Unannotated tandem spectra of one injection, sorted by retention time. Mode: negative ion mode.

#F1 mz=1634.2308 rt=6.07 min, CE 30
89.9999	11
152.0095	10
152.4367	11
153.2542	12
153.9577	12
165.7211	10
281.2483	100
283.2637	16
304.2297	33
304.2696	22
336.2445	13
520.6086	12
665.9342	12
772.5786	46
1544.9006	14

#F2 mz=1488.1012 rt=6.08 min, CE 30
120.9690	19
269.2483	100
279.8582	20
283.2650	39
304.2352	100
305.2487	96
335.7283	22
712.8809	45
729.1107	21
768.5579	43

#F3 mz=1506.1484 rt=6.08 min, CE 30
86.3482	4
116.3303	4
255.2345	7
269.2487	100
304.2432	19
599.6373	5
711.4808	5
718.5433	33
1387.3402	5

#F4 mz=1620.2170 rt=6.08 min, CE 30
75.4810	26
108.1000	25
119.8174	26
128.2619	24
155.8003	28
170.5543	26
211.6136	25
250.0856	27
277.3192	36
281.2469	38
304.2299	100
304.2665	48
365.2563	28
454.1305	25
1336.4740	27

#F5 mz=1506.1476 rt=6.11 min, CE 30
112.0849	9
227.5533	9
255.2336	12
269.2491	100
304.2452	49
616.6176	9
694.6718	9
711.3052	9
718.5396	35

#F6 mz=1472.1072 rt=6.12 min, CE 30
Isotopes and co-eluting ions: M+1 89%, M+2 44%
209.7654	13
269.2488	100
304.2614	59
305.2510	22
333.2807	48
712.7808	24
722.1053	15
752.5641	28
888.5927	17
980.2854	17
1224.2377	16

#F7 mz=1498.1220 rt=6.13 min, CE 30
84.9839	19
128.0703	21
206.9038	21
254.9380	20
272.0086	22
281.2489	89
304.2615	86
333.2809	100
382.4311	22
634.1382	23
712.5510	42
752.5589	44
1132.6312	24

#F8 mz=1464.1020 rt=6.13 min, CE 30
87.9986	19
116.0338	19
161.9258	20
213.7545	21
269.2491	100
281.2491	80
283.2616	21
304.2283	45
304.2659	42
594.3133	24
626.4105	22

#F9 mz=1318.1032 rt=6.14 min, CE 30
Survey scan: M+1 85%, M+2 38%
104.1087	6
136.8707	7
304.2625	25
305.2491	12
333.2798	100
395.6585	8
436.2840	10
711.3087	10
711.4465	10
752.5593	61
824.7261	7
852.2730	8
1035.5050	8
1217.7468	8

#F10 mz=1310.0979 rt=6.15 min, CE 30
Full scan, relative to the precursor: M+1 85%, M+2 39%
102.9926	6
134.8671	5
170.1949	5
281.2488	100
283.2647	28
304.2627	20
381.2008	6
712.8934	8
744.5573	34
878.7067	6

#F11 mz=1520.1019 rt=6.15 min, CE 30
70.9763	12
74.2517	12
82.2416	13
87.3965	12
93.0386	15
156.5534	17
166.6857	12
220.0027	14
242.1442	12
249.5830	13
263.9065	18
281.2481	86
283.2646	17
304.2440	70
333.2784	100
816.3435	13
887.2222	13
1153.9425	14

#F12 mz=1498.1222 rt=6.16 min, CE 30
86.0610	3
91.9258	3
140.0107	5
281.2485	100
283.2648	27
304.2574	11
305.2485	11
333.2798	100
436.2839	6
562.0630	3
628.8621	3
712.0818	7
744.5547	34
752.5604	45

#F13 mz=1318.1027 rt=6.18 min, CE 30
104.9350	5
158.8723	5
298.7443	5
304.2248	7
304.2600	11
333.2802	100
367.8346	5
436.2838	6
711.3801	7
752.5620	42

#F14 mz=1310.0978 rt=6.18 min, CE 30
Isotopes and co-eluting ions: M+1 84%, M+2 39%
71.0122	4
100.0393	5
101.0232	4
113.0233	8
140.0105	4
161.0448	5
161.9616	3
281.2485	100
283.2649	31
304.2486	16
711.4845	5
736.2151	4
744.5581	37

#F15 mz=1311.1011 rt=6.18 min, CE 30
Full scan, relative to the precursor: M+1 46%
113.0237	9
158.9966	6
276.9038	6
281.2491	100
281.3524	6
282.2526	31
283.2636	42
304.2388	24
346.7251	6
496.8742	6
711.3440	8
744.5551	35
745.5580	12

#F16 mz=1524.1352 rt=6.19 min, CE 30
115.0619	11
120.1320	11
281.2498	77
283.2636	26
304.2365	56
333.2809	100
679.6659	11
710.2731	14
711.4003	21
778.5771	14
883.3642	14

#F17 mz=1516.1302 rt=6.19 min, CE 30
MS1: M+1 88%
73.5380	11
73.5883	11
135.5030	14
151.1918	11
281.2486	100
283.2656	22
304.2600	34
309.2807	24
419.7122	12
443.6965	15
1128.2625	13

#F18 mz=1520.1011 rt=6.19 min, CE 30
113.7218	15
153.2111	18
161.6834	17
189.8876	19
281.2488	100
304.2392	79
333.2797	78
451.9865	17
473.6941	16
580.7177	18
617.2326	18
711.4296	19
744.5575	22

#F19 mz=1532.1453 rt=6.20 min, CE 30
103.2833	17
134.7497	17
152.2835	18
227.3991	20
304.2466	100
333.2815	97
373.3375	19
469.5141	23
636.9687	20
694.5482	22
711.4449	27
870.2523	21
1475.8613	26

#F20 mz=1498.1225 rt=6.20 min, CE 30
78.9577	10
92.0325	4
281.2486	100
283.2651	30
304.2436	24
305.2494	9
333.2803	90
712.0809	7
744.5552	45
752.5618	40

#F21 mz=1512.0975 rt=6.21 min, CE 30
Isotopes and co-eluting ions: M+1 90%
71.3507	11
81.2597	11
117.1844	11
166.0345	12
176.9829	11
183.3143	11
192.9129	12
281.2490	100
283.2672	16
304.2197	12
304.2537	35
711.4753	23
744.5544	23
1217.1667	14

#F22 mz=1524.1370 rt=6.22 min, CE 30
84.0248	16
91.4917	14
221.0969	19
281.2485	100
282.3570	15
304.2520	85
333.2800	72
357.0504	17
492.3986	16
515.3795	15
711.5260	15
744.5563	23
778.5757	31

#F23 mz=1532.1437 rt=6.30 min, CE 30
71.5523	19
304.2563	94
305.2493	96
331.2654	100
420.7171	20
502.9964	19
713.3502	37
752.5539	29
778.5770	40

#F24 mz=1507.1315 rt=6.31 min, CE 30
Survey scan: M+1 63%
87.0510	14
95.4513	12
119.5200	18
145.7174	14
304.2321	64
305.2476	100
306.2524	20
753.5665	17
766.5151	16
905.8094	15
1498.4569	17

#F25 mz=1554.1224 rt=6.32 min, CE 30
74.7852	12
78.9575	14
84.5375	11
93.7432	13
96.1322	12
124.5575	13
159.8523	13
201.9444	14
302.6283	13
304.2306	26
304.2667	23
305.2491	100
331.2640	67
370.4843	14
752.5585	16

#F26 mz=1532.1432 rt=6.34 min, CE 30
76.0469	9
91.3038	9
113.6621	10
181.1797	9
304.2279	20
304.2655	20
305.2484	100
331.2641	76
464.3119	16
548.3384	10
711.5076	13
752.5596	36
778.5772	45
1090.1534	11
1487.8235	10
1493.8281	10
1511.0016	11

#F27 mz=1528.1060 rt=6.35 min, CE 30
83.5287	11
189.6483	12
199.5665	14
259.7426	13
304.2536	71
305.2500	100
457.0238	15
631.9912	15
713.1513	24
752.5629	52

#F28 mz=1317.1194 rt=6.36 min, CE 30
85.9983	18
245.1003	15
304.2365	75
305.2487	100
752.5596	68
988.4230	20

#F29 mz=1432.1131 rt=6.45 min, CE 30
102.1348	16
104.1348	21
113.8515	21
210.0263	16
255.2325	91
281.2477	74
283.9027	17
304.2539	100
309.2795	32
711.5434	24

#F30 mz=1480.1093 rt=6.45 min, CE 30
154.1611	6
281.2479	100
295.7138	5
304.2475	30
309.2800	56
491.2730	5
728.5525	38
879.3842	6
1193.7802	7

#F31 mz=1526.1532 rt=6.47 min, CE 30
79.7578	16
88.7178	15
88.9125	15
91.6535	15
174.2414	17
228.9636	19
281.2485	66
283.2641	28
304.2440	100
333.2793	90
711.5265	19
796.5952	20
856.8358	18

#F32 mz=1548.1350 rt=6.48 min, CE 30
82.3671	9
165.6814	14
281.2480	100
283.2645	43
304.2319	42
333.2805	82
425.0460	11
437.2907	11
437.9215	12
467.0080	15
591.0469	13
728.5533	21
796.5754	13

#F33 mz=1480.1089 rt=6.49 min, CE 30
157.9239	5
219.0432	7
281.2484	100
304.2488	37
357.9338	6
464.3127	7
713.7697	9
728.5589	24
892.8892	7

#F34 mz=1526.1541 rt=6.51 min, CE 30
88.3258	10
112.7218	10
281.2489	70
283.2655	48
302.2413	14
304.2371	51
333.2793	100
399.3550	12
556.9246	13
711.5513	16
728.5622	21
796.5909	23
1053.3906	12

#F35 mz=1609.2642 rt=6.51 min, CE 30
224.4911	8
228.9667	7
283.2650	38
304.2517	32
333.2797	100
334.2837	39
409.1701	7
512.8267	6
657.1224	7
713.2526	11
754.6416	7
796.5867	28
797.5916	27
971.7352	7
1129.9374	7
1581.7706	8

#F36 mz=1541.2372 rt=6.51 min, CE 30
101.0939	3
113.9215	3
122.2972	3
142.2522	3
155.4702	3
188.8990	3
201.4512	3
225.4415	3
280.8202	3
281.2487	100
304.2584	11
316.8354	4
520.1868	4
614.3844	3
711.5007	4
728.5637	27
1520.1970	3

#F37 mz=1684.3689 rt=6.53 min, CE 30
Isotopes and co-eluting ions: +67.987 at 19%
78.9578	96
117.2507	8
132.5039	6
168.0422	63
231.6390	7
235.6611	8
304.2405	35
609.8501	8
797.6557	100
798.6564	94
1452.5513	8
1490.3103	7

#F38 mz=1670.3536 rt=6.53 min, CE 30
75.7210	8
78.9576	55
168.0428	47
245.7604	9
304.2267	38
304.2698	16
596.0914	9
714.4442	10
797.6528	100
798.6612	76
1527.3413	10

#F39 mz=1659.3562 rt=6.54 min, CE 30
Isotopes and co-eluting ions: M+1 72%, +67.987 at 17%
76.9790	20
78.9577	89
79.2980	22
139.2357	19
157.4979	26
167.1784	21
168.0420	52
304.2518	89
631.4249	22
771.6403	34
772.6343	69
797.6565	100
798.6543	41
951.5193	26

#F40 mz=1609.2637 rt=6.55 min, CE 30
83.7535	16
84.2810	17
129.4899	16
180.9597	16
283.2661	33
304.2331	39
304.2674	21
330.8420	14
333.2806	100
459.6580	17
622.0429	16
796.5850	26
797.5999	29
1605.2885	19

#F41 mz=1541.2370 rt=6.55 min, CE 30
76.1438	13
77.1654	13
78.9578	16
89.8060	14
90.0550	13
117.2760	14
141.6102	14
250.7377	13
281.2481	100
304.2318	67
309.2781	18
330.4689	14
460.0692	14
728.5638	79
843.9868	19
1157.3234	18
1240.7321	17
1367.1074	15

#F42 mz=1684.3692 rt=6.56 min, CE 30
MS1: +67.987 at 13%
78.4495	3
78.9578	55
168.0423	50
304.2519	14
437.4598	3
532.6852	3
653.2036	3
731.2737	3
738.4550	3
797.6557	100
798.6605	82
832.6050	3

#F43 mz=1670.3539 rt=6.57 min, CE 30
78.9576	73
168.0423	77
304.2481	52
332.0709	11
356.1791	9
664.9799	9
714.3358	17
797.6525	91
798.6584	100

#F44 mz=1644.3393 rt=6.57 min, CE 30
71.3935	19
75.3067	19
96.3490	20
127.1214	22
168.0421	32
265.5273	21
304.2547	100
353.8904	21
402.7414	23
525.4451	28
711.4418	37
772.6454	29
798.6440	33
1620.1605	25

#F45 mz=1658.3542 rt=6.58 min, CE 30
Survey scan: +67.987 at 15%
78.9579	100
88.5955	12
90.0918	10
137.7824	13
150.5637	14
153.5029	15
168.0423	89
193.5621	14
216.5010	13
304.2605	32
635.4469	11
771.6371	54
772.6426	61
797.6523	69
798.6564	77

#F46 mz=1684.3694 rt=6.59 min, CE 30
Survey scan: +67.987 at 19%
78.9578	81
90.4215	8
149.4439	9
168.0425	59
183.3885	8
183.9259	8
230.1221	8
249.1157	10
277.4397	9
304.2388	43
317.7697	9
715.0489	9
716.8376	8
797.6514	100
798.6598	97
1516.0029	12

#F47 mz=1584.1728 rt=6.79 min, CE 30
78.7248	7
78.9576	12
196.3311	9
198.2394	8
214.2903	9
304.2431	48
333.2802	100
334.2837	33
335.7773	10
441.2527	9
668.9923	8
685.0397	9
713.6443	13
780.5817	14
946.9421	9
1014.4304	9

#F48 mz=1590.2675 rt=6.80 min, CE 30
82.3651	15
100.9893	14
107.6947	13
151.4652	15
304.2303	52
333.2802	100
334.2826	23
417.6009	15
428.5296	15
464.3126	21
466.5460	14
481.0753	15
711.7982	27
781.6016	18

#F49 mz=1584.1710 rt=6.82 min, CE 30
130.4642	6
161.8130	7
192.0895	7
277.6451	7
304.2415	38
333.2801	100
356.0028	6
711.6631	8
713.5462	7
780.5869	26

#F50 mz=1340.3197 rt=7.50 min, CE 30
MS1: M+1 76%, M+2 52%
149.0216	21
227.7423	21
304.2409	100
359.9077	20
403.1248	22
489.3700	20
677.6672	22
711.8666	33
1294.2570	23

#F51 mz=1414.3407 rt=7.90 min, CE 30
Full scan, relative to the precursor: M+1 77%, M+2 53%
75.9617	16
84.9390	19
111.0220	17
164.1476	18
186.8313	19
304.2455	100
319.2963	17
473.0970	20
1012.2087	18
1296.8181	21

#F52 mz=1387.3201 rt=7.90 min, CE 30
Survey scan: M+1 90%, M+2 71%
88.1123	27
163.8385	27
291.8243	34
304.2621	100
328.6514	28
340.7589	26
409.0095	28
711.7080	58
727.8826	32
856.4366	28

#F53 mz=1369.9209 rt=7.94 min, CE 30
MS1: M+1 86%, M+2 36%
78.9581	30
152.9951	35
199.1696	23
226.8983	16
253.2171	72
279.2003	19
279.2339	100
304.2337	69
425.2686	18
431.5172	21
1271.7722	20

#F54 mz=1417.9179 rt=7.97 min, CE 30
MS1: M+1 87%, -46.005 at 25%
152.9947	37
160.0998	9
207.1993	8
253.2173	84
279.2331	100
304.2529	44
415.9398	9
456.7231	9
689.6688	9
706.5905	10
712.3769	9
1417.9089	35

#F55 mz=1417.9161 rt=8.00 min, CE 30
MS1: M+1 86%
78.9579	8
152.9951	27
227.1999	5
253.2170	77
254.9442	5
279.2332	100
304.2296	14
304.2705	9
350.7536	4
389.2101	9
415.2267	7
428.8955	4
434.7310	4
712.8326	7
827.4280	5
1159.4967	5
1417.9283	39

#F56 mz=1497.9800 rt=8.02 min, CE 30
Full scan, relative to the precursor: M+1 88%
77.0797	6
78.9579	31
152.9948	35
279.2332	100
304.2216	10
304.2619	26
384.1024	6
415.2243	13
453.7120	7
629.6930	8
695.4651	9
711.9358	6
713.0248	8
1042.3656	6

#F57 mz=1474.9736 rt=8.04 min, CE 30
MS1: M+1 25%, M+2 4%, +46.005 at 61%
78.9579	25
107.1449	21
119.8821	22
279.2319	100
280.2358	26
304.2524	73
368.1688	20
415.2267	23
479.3795	19

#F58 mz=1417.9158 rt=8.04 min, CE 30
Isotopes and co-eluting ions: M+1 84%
152.9955	17
253.2180	48
279.2334	100
304.2445	38
507.3587	7
711.6590	10
739.0638	8
765.2619	9
801.3998	9

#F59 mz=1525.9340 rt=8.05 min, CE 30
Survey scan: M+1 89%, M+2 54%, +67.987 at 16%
76.1588	28
97.8381	33
130.8154	27
279.2345	100
284.6069	31
304.2238	47
304.2637	92
317.1720	36
974.9125	41

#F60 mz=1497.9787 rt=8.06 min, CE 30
73.0844	3
78.9577	25
152.9949	32
279.2329	100
285.8018	3
304.2261	7
304.2671	6
329.2483	7
415.2240	17
433.2379	6
471.4990	3
695.4640	12
813.3345	3

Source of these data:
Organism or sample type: Homo sapiens
Mass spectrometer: Thermo Q Exactive HF hybrid Orbitrap
Study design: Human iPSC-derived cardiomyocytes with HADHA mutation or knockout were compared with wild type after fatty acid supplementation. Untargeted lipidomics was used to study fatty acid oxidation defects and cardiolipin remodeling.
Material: iPSC-derived cardiomyocytes
Genotype: HADHA mutant
Treatment: fatty acid supplementation
Time: 6 days
Mass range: highmz
Method: reversed phase C18, negative mode
Data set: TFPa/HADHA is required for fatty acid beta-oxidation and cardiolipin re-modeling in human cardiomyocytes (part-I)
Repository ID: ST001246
